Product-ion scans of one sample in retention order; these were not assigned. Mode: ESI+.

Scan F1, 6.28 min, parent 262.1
       M/Z  Abundance
      63.5        100
     116.9         42
     126.7         38
     141.0         39
     145.0         39
     152.9         71
     200.9         38
     236.9         77
     238.9         55
     248.9         46

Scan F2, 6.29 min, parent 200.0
       M/Z  Abundance
     121.0        100
     122.0         51
     122.9         50
     157.0         90
     157.0         65
     158.0         46
     159.0         45
     175.0         75
     175.0         47
     195.0         45

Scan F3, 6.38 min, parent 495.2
       M/Z  Abundance
     159.0         27
     161.1         28
     163.1         21
     350.3         19
     376.2         20
     384.0         21
     401.2         22
     409.2         40
     422.2         21
     495.2        100

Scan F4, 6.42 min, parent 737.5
       M/Z  Abundance
     317.3         20
     326.9         16
     448.3         18
     555.8         23
     626.7         16
     636.2         17
     656.6         16
     679.5         16
     700.7         21
     737.5        100

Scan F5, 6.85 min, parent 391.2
       M/Z  Abundance
     124.1         44
     149.0        100
     154.4         33
     165.1         30
     193.1         35
     235.1         33
     278.0         39
     297.9         35
     311.9         47
     389.2         32

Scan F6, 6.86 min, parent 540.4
       M/Z  Abundance
     102.1         23
     106.4         10
     123.1          9
     124.1         14
     232.9         10
     283.3        100
     284.3         25
     340.3         85
     341.3         34
     405.3          9

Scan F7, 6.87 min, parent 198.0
       M/Z  Abundance
      47.0         44
      70.5         54
     115.0         46
     137.6         37
     139.0         43
     141.0         43
     157.0         97
     175.0        100
     177.0         42
     183.1         38

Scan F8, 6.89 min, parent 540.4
       M/Z  Abundance
     102.1         19
     123.1         14
     150.1         12
     283.3         74
     284.3         37
     340.3        100
     341.3         24
     366.3         15
     491.6         10
     540.4         10

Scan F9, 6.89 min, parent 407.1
       M/Z  Abundance
      88.9         44
     109.1         48
     172.2         46
     196.9         39
     224.9         78
     242.9         69
     246.9        100
     329.2         48
     348.8         41
     370.3         54

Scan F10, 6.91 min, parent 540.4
       M/Z  Abundance
     130.5         24
     192.4         25
     199.3         27
     224.9         30
     237.1         25
     283.3         28
     284.2         30
     340.3        100
     422.8         29
     540.4         25

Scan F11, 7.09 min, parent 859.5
       M/Z  Abundance
     179.1         24
     227.0         27
     373.3         23
     448.9         25
     504.3         27
     588.6         23
     707.9         34
     730.7         23
     853.6         21
     859.5        100

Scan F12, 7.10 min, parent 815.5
       M/Z  Abundance
      89.8         12
     214.1         10
     261.2         11
     357.2         12
     366.2         12
     415.2         13
     533.4         10
     767.0         11
     815.5        100
     815.6         16

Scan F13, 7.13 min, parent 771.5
       M/Z  Abundance
      85.7         11
     140.1          9
     159.0         10
     413.3         10
     523.3         10
     542.8         11
     587.9         10
     607.9         12
     715.4         10
     771.5        100

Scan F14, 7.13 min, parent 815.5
       M/Z  Abundance
     135.0         22
     257.1         21
     431.3         22
     505.3         16
     510.8         18
     514.4         21
     530.4         17
     598.2         17
     703.5         17
     815.5        100

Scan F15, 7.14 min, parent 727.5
       M/Z  Abundance
     265.2         17
     287.2         16
     303.1         18
     366.3         17
     491.3         22
     519.9         17
     529.2         23
     641.4         26
     675.8         17
     727.5        100

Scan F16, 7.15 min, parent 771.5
       M/Z  Abundance
      99.6         14
     100.5         16
     155.1         14
     156.1         15
     218.1         14
     227.0         18
     391.2         14
     685.4         16
     685.4         15
     771.5        100

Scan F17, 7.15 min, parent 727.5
       M/Z  Abundance
     124.0         12
     159.0         12
     163.0         10
     197.1         13
     322.9         11
     409.8         12
     559.4         12
     637.7         10
     727.5        100
     727.6         12

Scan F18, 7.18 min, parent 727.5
       M/Z  Abundance
      47.8         11
     155.1         12
     181.1          8
     278.2          9
     424.8          8
     452.3          9
     471.3          8
     641.4         10
     670.5          8
     727.5        100

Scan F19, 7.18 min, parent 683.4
       M/Z  Abundance
     204.5         10
     210.1          9
     232.1         11
     288.9         10
     345.1         12
     363.0         10
     391.8         10
     429.0          9
     616.8         12
     683.4        100

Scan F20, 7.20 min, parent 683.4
       M/Z  Abundance
      68.3          5
     113.1          5
     185.1          7
     214.1          5
     257.1          5
     271.2          5
     347.2          7
     597.3         14
     683.4        100
     683.5          5

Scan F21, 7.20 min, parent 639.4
       M/Z  Abundance
      79.7         11
      91.0         12
     120.4         11
     184.1         12
     257.1         19
     301.1         13
     347.2         12
     457.3         12
     616.7         12
     639.4        100

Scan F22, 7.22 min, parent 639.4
       M/Z  Abundance
      97.2          5
     183.1          5
     215.1          7
     287.1          6
     375.2          8
     391.2          6
     553.3         14
     553.4          5
     590.7          6
     639.4        100

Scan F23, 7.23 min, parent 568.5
       M/Z  Abundance
     102.1         33
     123.1         58
     149.1         20
     311.3         64
     312.3         43
     313.3         25
     368.4        100
     369.4         69
     395.4         21
     568.5         20

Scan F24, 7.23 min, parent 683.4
       M/Z  Abundance
     206.2         27
     220.6         31
     280.9         32
     303.1         31
     371.2         31
     376.3         29
     448.3         35
     485.8         27
     538.7         37
     683.4        100

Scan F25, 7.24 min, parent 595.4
       M/Z  Abundance
     141.1         10
     156.1         12
     171.1         14
     200.1         10
     298.9         10
     327.9         11
     348.9         10
     416.2         11
     509.3         17
     595.4        100

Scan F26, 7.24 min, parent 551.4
       M/Z  Abundance
     205.0         32
     267.2         41
     365.0         31
     441.3         31
     466.6         34
     479.3         31
     518.8         30
     549.3         33
     551.1         39
     551.4        100

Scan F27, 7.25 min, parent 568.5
       M/Z  Abundance
      95.5         28
     218.2         28
     227.0         34
     228.0         27
     247.1         29
     311.3         60
     328.3         26
     368.4        100
     371.2         26
     566.3         36

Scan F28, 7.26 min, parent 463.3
       M/Z  Abundance
     123.1         20
     144.9         23
     183.0         26
     251.8         20
     295.1         19
     392.2         23
     406.2         24
     427.7         23
     463.3        100
     463.4         28

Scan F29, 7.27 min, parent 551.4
       M/Z  Abundance
     156.1          8
     199.1          8
     216.1         10
     418.9          6
     425.2         10
     465.2         18
     466.2          8
     544.0          6
     551.4        100
     551.7          6

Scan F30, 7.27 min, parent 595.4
       M/Z  Abundance
     202.1         14
     224.9         15
     269.1         14
     321.2         14
     332.2         14
     371.2         15
     459.3         16
     587.3         14
     593.9         16
     595.4        100

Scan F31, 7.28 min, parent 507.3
       M/Z  Abundance
     107.1         13
     127.0         11
     137.1         11
     165.1         11
     205.0         11
     288.0         11
     342.8         12
     487.3         11
     504.3         12
     507.3        100

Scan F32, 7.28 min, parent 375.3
       M/Z  Abundance
     121.1         38
     139.1         33
     141.0         35
     159.0         55
     166.1         39
     192.9         43
     263.2         44
     307.2         47
     375.2         42
     375.3        100

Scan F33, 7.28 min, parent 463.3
       M/Z  Abundance
     109.1         14
     156.1         21
     173.9         16
     188.0         15
     222.9         14
     297.2         14
     321.2         17
     342.9         16
     397.3         15
     463.3        100

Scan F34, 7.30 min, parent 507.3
       M/Z  Abundance
     112.0          7
     127.0          7
     142.1          6
     155.1          6
     171.1         13
     201.1          7
     259.1          7
     421.2         12
     435.2          9
     507.3        100

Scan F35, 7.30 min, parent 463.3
       M/Z  Abundance
     156.1          9
     195.4          9
     215.1         10
     377.2         15
     378.2          9
     388.2          9
     391.2          9
     399.3          9
     463.3        100
     463.4         13

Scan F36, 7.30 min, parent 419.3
       M/Z  Abundance
     116.5         16
     142.0         16
     155.1         15
     239.9         18
     240.9         17
     249.2         18
     262.9         14
     293.1         15
     366.2         16
     419.3        100

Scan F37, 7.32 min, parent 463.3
       M/Z  Abundance
     111.0          6
     127.0          5
     156.1         10
     186.1          5
     215.1          8
     235.8          5
     337.2         12
     377.2          8
     463.2          5
     463.3        100

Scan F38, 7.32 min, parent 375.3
       M/Z  Abundance
     128.9         12
     135.0         11
     191.1         14
     249.0         11
     249.1         12
     287.1         15
     289.1         16
     293.7         14
     352.9         12
     375.2        100

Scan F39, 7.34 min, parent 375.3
       M/Z  Abundance
      73.8         13
     104.3         10
     120.7         10
     122.5          9
     171.1         10
     199.0          9
     199.1          9
     249.1         12
     274.1         10
     375.2        100

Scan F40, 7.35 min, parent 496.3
       M/Z  Abundance
     105.1         18
     143.0         17
     159.0         14
     289.2         20
     329.3         15
     381.3         14
     403.3         15
     417.8         17
     496.3        100
     496.5         22

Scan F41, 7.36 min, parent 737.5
       M/Z  Abundance
     226.9         30
     239.8         27
     244.2         29
     287.1         26
     303.1         26
     303.3         28
     379.3         30
     464.4         31
     535.3         28
     737.5        100

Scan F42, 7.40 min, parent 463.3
       M/Z  Abundance
      46.9         23
     231.2         25
     247.2         26
     371.2         24
     373.3         25
     377.2         26
     378.2         32
     456.2         27
     463.3        100
     463.4         30

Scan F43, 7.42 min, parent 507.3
       M/Z  Abundance
     175.1         23
     218.0         22
     222.2         23
     239.1         27
     284.0         26
     380.3         24
     405.3         24
     488.4         23
     504.3         36
     507.3        100

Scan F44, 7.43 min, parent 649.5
       M/Z  Abundance
     177.2         74
     214.8         65
     330.9         60
     349.2         52
     367.2         54
     389.2         55
     422.8         60
     581.3         56
     630.4         56
     649.5        100

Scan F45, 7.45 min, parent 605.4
       M/Z  Abundance
     131.2         27
     162.7         26
     180.2         32
     271.1         25
     409.2         28
     499.3         27
     569.9         52
     605.4         25
     605.4        100
     605.6         24

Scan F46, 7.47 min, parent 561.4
       M/Z  Abundance
     222.9         40
     295.1         41
     331.2         39
     335.8         40
     490.1         37
     516.3         37
     525.9         47
     558.5         39
     559.6         41
     561.4        100

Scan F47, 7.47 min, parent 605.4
       M/Z  Abundance
     118.8         57
     159.0         49
     263.1         84
     277.1         62
     325.2         50
     353.2         49
     353.9         50
     362.3         48
     603.3         83
     605.4        100

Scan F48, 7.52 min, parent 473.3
       M/Z  Abundance
     137.1         23
     159.1         17
     161.1         15
     199.1         22
     303.1         16
     387.3         16
     471.2         16
     473.2         16
     473.3        100
     473.4         20

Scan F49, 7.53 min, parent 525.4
       M/Z  Abundance
     181.6         31
     218.1         23
     322.9         26
     333.2         22
     337.2         24
     365.2         25
     429.3         24
     457.3         23
     523.3         24
     525.4        100

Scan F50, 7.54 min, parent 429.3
       M/Z  Abundance
     134.9         18
     173.1         18
     185.0         20
     311.3         22
     319.1         23
     330.9         20
     387.3         21
     399.9         18
     415.3         24
     429.3        100

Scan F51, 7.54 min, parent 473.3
       M/Z  Abundance
     109.3         24
     197.1         21
     277.2         20
     311.3         21
     337.2         19
     405.2         17
     415.3         16
     422.8         21
     473.3        100
     473.4         26

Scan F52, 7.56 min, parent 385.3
       M/Z  Abundance
     109.9         19
     123.1         14
     179.1         17
     208.0         22
     232.4         15
     253.0         16
     307.5         17
     329.2         10
     385.2         17
     385.3        100

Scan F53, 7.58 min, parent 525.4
       M/Z  Abundance
      98.2         17
     115.0         20
     219.2         17
     255.1         21
     281.2         19
     344.2         17
     454.8         18
     511.8         22
     525.4        100
     525.4         20

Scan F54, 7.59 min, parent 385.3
       M/Z  Abundance
     117.1         18
     185.1         35
     206.1         31
     229.8         32
     253.1         31
     262.4         30
     327.1         18
     331.6          7
     383.2         28
     385.3        100

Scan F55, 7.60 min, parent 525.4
       M/Z  Abundance
      96.1         20
     161.1         15
     177.1         18
     191.1         21
     221.1         19
     239.9         19
     317.1         21
     391.2         15
     523.3         26
     525.3        100

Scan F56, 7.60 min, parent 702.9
       M/Z  Abundance
     125.1         30
     159.0         50
     160.0         31
     227.0        100
     240.9         25
     249.2         31
     563.2         24
     670.0         24
     699.7         37
     700.0         26

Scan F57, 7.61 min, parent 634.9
       M/Z  Abundance
      48.0         30
     120.2         28
     128.9         28
     159.0         45
     192.7         33
     209.0         28
     226.9        100
     362.9         27
     487.4         31
     598.9         29

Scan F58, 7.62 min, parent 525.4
       M/Z  Abundance
     149.1         16
     154.7         15
     252.9         16
     319.2         21
     356.3         19
     399.3         16
     487.3         20
     525.1         17
     525.4        100
     525.5         17

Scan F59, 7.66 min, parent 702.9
       M/Z  Abundance
      68.9         30
     111.1         31
     159.0         66
     173.1         32
     175.1         28
     200.4         30
     227.0        100
     364.9         27
     673.6         27
     699.5         65

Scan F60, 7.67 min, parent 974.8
       M/Z  Abundance
      62.6         32
     159.0         27
     201.2         27
     227.0        100
     320.1         28
     362.9         26
     373.2         27
     385.3         26
     430.9         25
     895.5         27

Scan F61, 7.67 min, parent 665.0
       M/Z  Abundance
     235.1         65
     392.8         61
     394.8         60
     415.3         60
     439.2         58
     441.2         65
     449.2         69
     641.4         88
     664.9        100
     665.0         56

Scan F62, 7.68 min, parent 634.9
       M/Z  Abundance
     100.3         23
     137.5         22
     159.0         47
     184.9         25
     207.1         22
     227.0        100
     229.0         27
     235.1         24
     265.1         24
     573.4         22

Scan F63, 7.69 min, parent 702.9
       M/Z  Abundance
      74.6         23
     103.9         18
     159.0         29
     227.0        100
     228.0         18
     323.1         18
     360.9         18
     366.9         19
     373.2         19
     461.3         20

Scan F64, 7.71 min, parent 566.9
       M/Z  Abundance
      46.0         22
      91.0         23
     123.0         27
     141.0         27
     159.0        100
     205.0         23
     226.9         49
     350.2         21
     564.5         21
     565.4         28

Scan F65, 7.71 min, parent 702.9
       M/Z  Abundance
      49.3         16
      67.3         20
     115.3         19
     159.0         32
     208.1         16
     227.0        100
     252.9         16
     267.1         17
     371.2         19
     387.3         17

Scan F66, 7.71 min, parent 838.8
       M/Z  Abundance
     119.1         21
     154.1         24
     227.0        100
     228.0         37
     305.2         21
     323.2         22
     362.9         57
     430.9         47
     498.8         22
     665.5         23

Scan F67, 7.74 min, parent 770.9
       M/Z  Abundance
      56.2         22
     159.0         39
     227.0        100
     362.9         27
     371.2         22
     414.3         29
     439.2         22
     532.3         25
     545.7         23
     673.3         25

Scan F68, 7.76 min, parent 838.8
       M/Z  Abundance
     159.0         32
     182.3         34
     226.9         79
     237.1         27
     353.2         46
     362.9        100
     430.9         29
     631.5         37
     808.5         28
     838.6         28

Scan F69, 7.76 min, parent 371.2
       M/Z  Abundance
     145.1         41
     197.1         32
     263.1         28
     305.2         40
     368.4        100
     368.7         27
     369.4         28
     371.2         26
     371.2         27
     371.4         28

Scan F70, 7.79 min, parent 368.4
       M/Z  Abundance
      88.4         20
     147.5         12
     152.0         17
     157.0         15
     188.0         17
     191.0         21
     233.4         13
     242.7         17
     297.2         12
     368.4        100

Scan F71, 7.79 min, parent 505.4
       M/Z  Abundance
      83.2         30
     124.1         24
     171.1         23
     203.1         23
     353.2         21
     419.3         24
     457.3         24
     482.0         28
     485.4         25
     505.3        100

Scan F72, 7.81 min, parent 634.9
       M/Z  Abundance
     115.1         25
     159.0        100
     160.0         27
     226.9         65
     229.0         29
     325.1         23
     349.0         25
     612.9         26
     617.4         23
     635.2         25

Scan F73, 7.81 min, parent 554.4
       M/Z  Abundance
     147.1         30
     159.0         26
     263.1         32
     264.1         34
     276.0         27
     307.1         34
     483.4         30
     551.3         26
     554.2         32
     554.4        100

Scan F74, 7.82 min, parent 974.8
       M/Z  Abundance
     226.9        100
     242.2         22
     287.1         22
     305.2         26
     362.9         44
     363.9         22
     366.9         22
     457.4         20
     634.9         21
     657.8         28

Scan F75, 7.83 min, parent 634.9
       M/Z  Abundance
      48.9         27
     159.0         48
     160.0         25
     174.0         26
     217.2         24
     227.0        100
     227.0         25
     263.1         30
     417.3         26
     610.1         33

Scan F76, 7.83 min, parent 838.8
       M/Z  Abundance
     157.1         20
     159.0         24
     227.0        100
     277.2         26
     295.0         21
     327.2         20
     362.9         35
     438.3         24
     555.5         21
     567.8         19

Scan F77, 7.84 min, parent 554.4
       M/Z  Abundance
     117.1         21
     226.9         21
     276.9         24
     306.5         30
     329.8         28
     362.9         25
     377.2         23
     551.7         27
     554.2         22
     554.4        100

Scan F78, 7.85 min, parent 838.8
       M/Z  Abundance
      50.9         17
     159.0         34
     160.6         18
     169.8         21
     172.0         18
     227.0        100
     362.9         49
     387.3         19
     430.9         38
     605.8         17

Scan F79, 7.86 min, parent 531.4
       M/Z  Abundance
     123.5         27
     179.1         27
     227.0         26
     275.2         28
     376.3         26
     459.3         27
     514.3         26
     516.4         31
     529.5         29
     531.4        100

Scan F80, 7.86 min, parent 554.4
       M/Z  Abundance
     111.0         13
     117.1         11
     139.1         15
     169.5         16
     247.9         13
     262.9         15
     284.8         13
     378.3         13
     489.4         13
     554.4        100

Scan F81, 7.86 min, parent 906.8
       M/Z  Abundance
      85.7         21
     159.0         38
     178.0         21
     226.9        100
     243.1         22
     362.9         30
     363.0         22
     414.3         20
     430.9         36
     432.8         20

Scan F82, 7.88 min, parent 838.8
       M/Z  Abundance
     159.0         49
     160.0         37
     199.1         26
     214.0         26
     223.6         23
     226.9         96
     362.9        100
     363.9         29
     430.9         32
     806.0         25

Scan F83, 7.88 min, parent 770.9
       M/Z  Abundance
     129.5         25
     140.0         21
     159.0         49
     227.0        100
     227.9         33
     235.4         21
     298.9         35
     345.2         23
     515.4         20
     648.5         20

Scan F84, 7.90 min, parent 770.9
       M/Z  Abundance
      77.5         15
     159.0         37
     162.9         17
     227.0        100
     362.9         20
     422.8         17
     431.9         15
     538.8         16
     727.5         15
     770.5         23

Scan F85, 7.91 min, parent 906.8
       M/Z  Abundance
     197.1         16
     227.0        100
     287.8         14
     294.9         20
     362.9         29
     364.9         16
     430.9         17
     609.2         20
     807.7         14
     825.7         14

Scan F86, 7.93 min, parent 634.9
       M/Z  Abundance
      76.5         22
     159.0        100
     159.0         19
     227.0         31
     428.8         16
     429.1         16
     487.3         18
     503.4         17
     544.5         16
     615.1         22

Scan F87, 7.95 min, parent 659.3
       M/Z  Abundance
      69.3         12
     179.1         10
     240.1         12
     289.2         11
     306.2         11
     322.9         11
     403.2         10
     659.3        100
     659.4         11
     659.4         13

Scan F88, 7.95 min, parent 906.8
       M/Z  Abundance
     150.0         26
     227.0        100
     227.6         26
     273.1         23
     275.2         28
     311.3         25
     362.9         55
     427.0         27
     430.9         47
     659.3         32

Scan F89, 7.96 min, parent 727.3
       M/Z  Abundance
      61.9          7
     344.9          6
     382.3          6
     391.2         11
     460.6          6
     658.2          6
     659.3        100
     660.3         44
     661.3         13
     677.3          8

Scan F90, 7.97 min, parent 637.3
       M/Z  Abundance
     147.1         16
     239.0         17
     337.0        100
     393.1         48
     469.1         13
     525.2         60
     526.2         16
     581.2         79
     582.2         41
     637.3         16

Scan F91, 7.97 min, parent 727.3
       M/Z  Abundance
     145.1          4
     252.9          4
     287.2          4
     373.3          5
     580.9          3
     659.3        100
     659.5          5
     660.3         28
     661.3         15
     662.3          5

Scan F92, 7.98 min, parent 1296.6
       M/Z  Abundance
     146.0          3
     454.0          3
     637.3          3
     657.4          2
     659.3        100
     660.3         37
     661.3         12
     662.3          6
     677.3          3
     678.3          4

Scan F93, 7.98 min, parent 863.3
       M/Z  Abundance
     115.1         23
     139.4         22
     159.0         79
     227.0        100
     228.0         23
     571.0         18
     655.4         21
     659.3         99
     660.3         26
     861.2         21

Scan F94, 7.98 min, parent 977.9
       M/Z  Abundance
     135.0          9
     161.0         11
     226.9          9
     294.9         13
     330.9          9
     343.2          9
     438.9          9
     591.1          9
     659.3        100
     660.3         74

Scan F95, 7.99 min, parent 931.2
       M/Z  Abundance
     123.1         23
     159.0         76
     227.0        100
     292.2         24
     297.2         21
     352.9         21
     659.3         63
     660.3         32
     727.3         60
     755.9         23

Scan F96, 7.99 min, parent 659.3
       M/Z  Abundance
     117.1          5
     252.9          9
     308.4          5
     391.2         15
     526.7          5
     617.9          5
     627.4          7
     657.6          6
     659.2          5
     659.3        100

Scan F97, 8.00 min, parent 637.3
       M/Z  Abundance
     159.0         30
     226.9         35
     239.0         28
     337.0        100
     393.1         45
     469.1         21
     470.1         31
     525.2         43
     581.2         68
     582.2         49

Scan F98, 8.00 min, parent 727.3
       M/Z  Abundance
      56.0         16
     305.0         17
     605.4         17
     659.3        100
     660.3         26
     661.3         24
     685.4         17
     710.0         16
     725.2         16
     727.5         19

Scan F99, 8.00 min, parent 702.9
       M/Z  Abundance
     159.0         34
     227.0         32
     362.9          9
     391.2          7
     450.3          6
     498.9          6
     659.3        100
     660.3         60
     661.3         30
     678.3          7

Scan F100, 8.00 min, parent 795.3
       M/Z  Abundance
     137.3         24
     237.1         22
     430.9         21
     444.9         24
     595.0         25
     659.3        100
     660.3         28
     728.3         20
     735.5         20
     795.5         34

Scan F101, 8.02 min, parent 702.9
       M/Z  Abundance
     128.6         22
     159.0        100
     227.0         84
     555.7         19
     572.9         24
     659.3         70
     660.3         48
     688.2         24
     699.8         19
     700.4         18

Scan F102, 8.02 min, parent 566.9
       M/Z  Abundance
      91.0         38
     130.2         35
     159.0         46
     199.0         27
     215.1         31
     227.0        100
     236.1         35
     292.2         31
     412.3         28
     532.3         27

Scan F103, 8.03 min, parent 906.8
       M/Z  Abundance
     135.0         16
     211.4         16
     227.0        100
     227.9         15
     235.1         17
     261.2         15
     362.9         29
     392.8         17
     431.9         15
     536.7         15

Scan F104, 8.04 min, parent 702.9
       M/Z  Abundance
     135.1         27
     159.0         60
     226.9        100
     301.2         25
     417.2         26
     419.4         25
     588.8         37
     659.3         26
     663.3         23
     702.8         35

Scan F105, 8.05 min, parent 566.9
       M/Z  Abundance
     118.9         22
     159.0         42
     166.1         24
     189.0         20
     226.9        100
     227.0         18
     235.1         20
     349.1         20
     371.2         19
     564.4         19

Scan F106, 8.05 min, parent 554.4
       M/Z  Abundance
     151.1         26
     187.1         28
     234.5         25
     284.1         24
     290.2         25
     291.2         35
     510.9         28
     545.0         26
     551.4         48
     554.4        100

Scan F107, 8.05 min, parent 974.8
       M/Z  Abundance
     114.1         23
     227.0        100
     298.9         21
     325.8         25
     362.9         26
     430.9         68
     431.0         34
     498.9         29
     511.3         28
     670.8         20

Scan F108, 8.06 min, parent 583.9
       M/Z  Abundance
     108.0         27
     189.0         28
     313.0         26
     330.9         26
     344.9         32
     402.9         26
     420.9         35
     517.4         26
     554.4         41
     583.9        100

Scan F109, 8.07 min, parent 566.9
       M/Z  Abundance
     141.0         20
     159.0         81
     179.0         20
     206.9         20
     207.0         24
     227.0        100
     235.1         21
     253.9         25
     258.0         21
     311.1         22

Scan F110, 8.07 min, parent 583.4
       M/Z  Abundance
     129.0         29
     133.0         35
     159.0         86
     205.1         29
     240.9         29
     371.2         29
     467.3         32
     511.3         32
     581.4         38
     583.4        100

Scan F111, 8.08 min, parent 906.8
       M/Z  Abundance
      69.4         31
     133.2         20
     159.0         25
     227.0        100
     277.1         21
     362.9         36
     430.9         29
     431.9         30
     571.3         21
     839.5         29

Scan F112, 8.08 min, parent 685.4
       M/Z  Abundance
     159.0         44
     259.2         24
     297.3         25
     371.3         25
     508.9         27
     594.8         32
     603.4         24
     635.8         29
     643.3        100
     685.4         37

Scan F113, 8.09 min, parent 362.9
       M/Z  Abundance
     141.0         43
     159.0        100
     160.0         58
     227.0         80
     247.2         53
     275.8         27
     284.4         30
     347.2         42
     361.2         37
     363.3         32

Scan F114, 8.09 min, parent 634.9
       M/Z  Abundance
      56.3         20
     122.7         22
     149.0         21
     159.0         79
     227.0        100
     295.1         21
     305.2         20
     406.2         21
     585.9         23
     634.9         27

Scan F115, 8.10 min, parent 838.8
       M/Z  Abundance
      81.0         20
      96.5         21
     159.0         27
     227.0        100
     297.0         21
     362.9         38
     430.9         40
     454.8         21
     659.5         19
     837.1         19

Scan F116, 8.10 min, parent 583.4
       M/Z  Abundance
     111.0         19
     180.0         19
     201.1         18
     242.9         21
     251.1         27
     255.2         22
     285.9         18
     375.3         20
     376.9         21
     583.4        100

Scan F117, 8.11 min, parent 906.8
       M/Z  Abundance
      91.0         30
     103.5         36
     159.0         64
     168.4         34
     227.0        100
     362.9         82
     363.0         31
     390.9         31
     566.3         33
     582.6         28

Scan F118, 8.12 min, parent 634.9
       M/Z  Abundance
      63.5         30
      89.7         33
      93.3         30
     159.0         84
     160.0         28
     227.0        100
     261.0         28
     349.2         26
     507.7         31
     598.4         31

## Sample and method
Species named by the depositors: Actinomyces
MS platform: maXis
Title: ICBG Stuffs Upload
Keywords: proteomics
MassIVE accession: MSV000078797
